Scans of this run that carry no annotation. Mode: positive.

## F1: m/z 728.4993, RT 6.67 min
117.0644 : 1; 685.4355 : 1; 698.4710 : 1; 709.7358 : 1; 728.4989 : 100

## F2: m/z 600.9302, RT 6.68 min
99.0518 : 14; 157.0999 : 27; 371.2326 : 7; 429.2775 : 11; 519.2598 : 17; 582.3824 : 100; 582.8872 : 63; 583.3832 : 16; 597.4094 : 7; 597.9044 : 14; 598.3988 : 25; 598.8990 : 18; 599.4043 : 8

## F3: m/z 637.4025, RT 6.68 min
603.4065 : 100; 603.9087 : 74; 604.4100 : 32; 604.9116 : 11; 605.4130 : 3; 633.9327 : 12; 634.4335 : 6; 634.7482 : 6; 635.0818 : 4

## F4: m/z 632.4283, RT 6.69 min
157.0996 : 1; 603.4072 : 24; 603.9086 : 14; 604.4093 : 3; 629.4027 : 1; 629.7396 : 1; 630.0721 : 1; 632.4287 : 100

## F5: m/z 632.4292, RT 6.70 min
157.0999 : 1; 603.4070 : 15; 603.9081 : 8; 604.4103 : 2; 611.4044 : 1; 611.9033 : 1; 629.4039 : 1; 629.7395 : 1; 630.0770 : 1; 632.4288 : 100

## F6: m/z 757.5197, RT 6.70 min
117.0630 : 1; 603.4105 : 1; 603.9090 : 1; 720.4839 : 2; 720.9819 : 2; 721.4877 : 1; 727.4892 : 3; 727.9960 : 3; 728.4980 : 33; 729.0005 : 22; 729.5023 : 7; 729.9985 : 2; 757.5198 : 100

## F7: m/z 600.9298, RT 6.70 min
99.0534 : 9; 157.0994 : 33; 215.1450 : 10; 371.2316 : 13; 429.2754 : 9; 519.2586 : 25; 520.2619 : 11; 582.3832 : 100; 582.8869 : 70; 583.3892 : 16; 597.9181 : 9; 598.3992 : 42; 598.8970 : 31; 599.3998 : 15

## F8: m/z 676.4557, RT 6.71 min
603.4073 : 17; 603.9095 : 14; 604.4124 : 4; 604.9064 : 2; 632.4302 : 22; 632.9303 : 17; 633.4334 : 9; 633.9350 : 2; 648.4379 : 2; 673.4391 : 12; 673.7734 : 9; 674.1089 : 7; 674.4416 : 4; 676.4554 : 100

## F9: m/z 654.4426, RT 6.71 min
157.1004 : 1; 214.9516 : 1; 519.2558 : 1; 625.4225 : 1; 629.3996 : 1; 629.7391 : 1; 633.4199 : 1; 633.9226 : 1; 635.0812 : 1; 643.4223 : 1; 651.7395 : 1; 654.4427 : 100

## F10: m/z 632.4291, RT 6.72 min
157.0993 : 1; 603.4072 : 3; 603.9085 : 2; 604.4108 : 1; 611.4031 : 1; 611.9039 : 1; 629.4079 : 1; 629.7432 : 1; 630.0734 : 1; 632.4287 : 100

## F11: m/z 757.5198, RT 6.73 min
632.4285 : 1; 721.4921 : 1; 724.2490 : 1; 727.4901 : 2; 727.9956 : 1; 728.4980 : 11; 728.9999 : 7; 729.5008 : 2; 730.0025 : 1; 754.4734 : 1; 755.4927 : 1; 757.5203 : 100

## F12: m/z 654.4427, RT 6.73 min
157.0986 : 1; 214.9515 : 1; 519.2573 : 1; 520.2578 : 1; 629.4037 : 1; 629.7394 : 1; 633.4158 : 1; 633.9186 : 1; 634.7538 : 1; 635.4155 : 1; 643.4182 : 1; 643.9165 : 1; 651.4105 : 1; 654.4420 : 100

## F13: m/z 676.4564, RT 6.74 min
603.4067 : 6; 603.9094 : 5; 604.4062 : 3; 632.4281 : 84; 632.9312 : 53; 633.4316 : 27; 633.9315 : 7; 643.4159 : 3; 648.4404 : 3; 673.4370 : 13; 673.7712 : 14; 674.1053 : 11; 674.4365 : 5; 676.4548 : 100

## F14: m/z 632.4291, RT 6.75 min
157.1000 : 1; 611.4068 : 1; 629.4092 : 1; 629.7426 : 1; 632.4288 : 100

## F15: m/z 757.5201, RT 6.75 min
117.0649 : 1; 632.4262 : 1; 727.4888 : 1; 727.9924 : 1; 728.4984 : 3; 728.9998 : 2; 757.5197 : 100

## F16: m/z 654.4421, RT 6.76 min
157.0993 : 1; 214.9515 : 1; 519.2573 : 1; 629.4055 : 1; 629.7401 : 1; 630.0710 : 1; 633.4216 : 1; 634.4143 : 1; 634.7515 : 1; 643.4198 : 1; 643.9198 : 1; 651.4069 : 1; 651.7462 : 1; 654.4415 : 100

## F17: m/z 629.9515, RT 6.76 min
99.0514 : 13; 157.0991 : 60; 215.1484 : 16; 353.2195 : 13; 429.2732 : 17; 605.3950 : 13; 605.7343 : 14; 611.4048 : 100; 611.9084 : 74; 612.4102 : 20; 626.4285 : 58; 626.9305 : 60; 627.4373 : 29; 627.9337 : 12

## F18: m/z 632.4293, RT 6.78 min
157.0997 : 1; 611.4041 : 1; 611.9058 : 1; 629.4062 : 1; 629.7417 : 1; 632.4288 : 100

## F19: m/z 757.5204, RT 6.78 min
632.4283 : 1; 727.4875 : 1; 727.9949 : 1; 728.4982 : 1; 729.0012 : 1; 757.5201 : 100

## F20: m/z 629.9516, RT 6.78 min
99.0509 : 21; 157.0993 : 72; 215.1469 : 16; 371.2318 : 11; 429.2793 : 11; 605.3962 : 11; 611.4059 : 100; 611.9079 : 65; 612.4106 : 21; 626.4281 : 41; 626.9293 : 46; 627.4268 : 26

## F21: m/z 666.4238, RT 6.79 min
632.4289 : 100; 632.9302 : 76; 633.4326 : 37; 633.9324 : 12; 662.9537 : 7; 663.4418 : 3

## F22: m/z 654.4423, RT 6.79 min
157.0997 : 2; 214.9520 : 1; 519.2648 : 2; 520.2620 : 1; 629.4092 : 2; 629.7399 : 2; 630.0798 : 1; 632.4290 : 2; 643.4183 : 3; 643.9204 : 1; 644.4219 : 1; 651.4158 : 1; 652.0770 : 1; 654.4418 : 100

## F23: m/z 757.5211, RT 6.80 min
117.0651 : 1; 727.4884 : 1; 727.9931 : 1; 757.5203 : 100

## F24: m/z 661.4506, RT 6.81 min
157.1003 : 1; 632.4285 : 39; 632.9307 : 19; 633.4318 : 7; 658.7656 : 2; 659.1008 : 3; 659.4349 : 2; 659.7693 : 1; 661.4509 : 100

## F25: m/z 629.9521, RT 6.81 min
99.0513 : 11; 157.1006 : 59; 215.1470 : 14; 295.1754 : 10; 371.2321 : 10; 429.2720 : 11; 605.7313 : 12; 611.4063 : 100; 611.9091 : 70; 612.4091 : 18; 626.4286 : 22; 626.9299 : 25; 627.4321 : 17

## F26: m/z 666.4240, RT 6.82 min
632.4290 : 100; 632.9303 : 75; 633.4307 : 33; 633.9324 : 12; 634.4330 : 3; 662.4537 : 5; 662.9543 : 24; 663.4528 : 9; 663.7657 : 5; 664.1026 : 3; 664.4364 : 3

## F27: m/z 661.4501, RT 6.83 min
157.0997 : 1; 632.4284 : 13; 632.9304 : 7; 633.4325 : 2; 633.9343 : 1; 640.4260 : 1; 658.7651 : 1; 659.1055 : 1; 659.4356 : 1; 661.4503 : 100

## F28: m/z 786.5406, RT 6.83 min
632.9335 : 1; 705.4721 : 1; 749.5023 : 2; 750.0045 : 2; 756.5079 : 4; 757.0145 : 4; 757.5198 : 36; 758.0228 : 29; 758.5228 : 8; 759.0254 : 2; 761.4985 : 1; 782.7885 : 1; 783.0310 : 1; 786.5410 : 100

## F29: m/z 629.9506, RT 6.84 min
157.0997 : 59; 371.2340 : 12; 611.4050 : 100; 611.9091 : 72; 612.4068 : 26; 626.4304 : 20; 626.9268 : 14; 627.4310 : 15

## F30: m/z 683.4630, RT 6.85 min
99.0528 : 1; 157.0988 : 1; 215.1492 : 1; 519.2601 : 1; 654.4356 : 1; 658.7668 : 1; 663.4390 : 1; 663.7699 : 1; 664.1070 : 1; 664.4424 : 1; 672.4416 : 1; 680.4191 : 1; 683.4628 : 100

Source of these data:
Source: Paenibacillus
Acquired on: impact HD
Preparation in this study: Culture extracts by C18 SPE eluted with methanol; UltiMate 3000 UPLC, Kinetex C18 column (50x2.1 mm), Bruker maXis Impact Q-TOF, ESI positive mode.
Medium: Nutrient Broth
Time: 48 h
Material: bacterial culture extract
Treatment: no additive
Data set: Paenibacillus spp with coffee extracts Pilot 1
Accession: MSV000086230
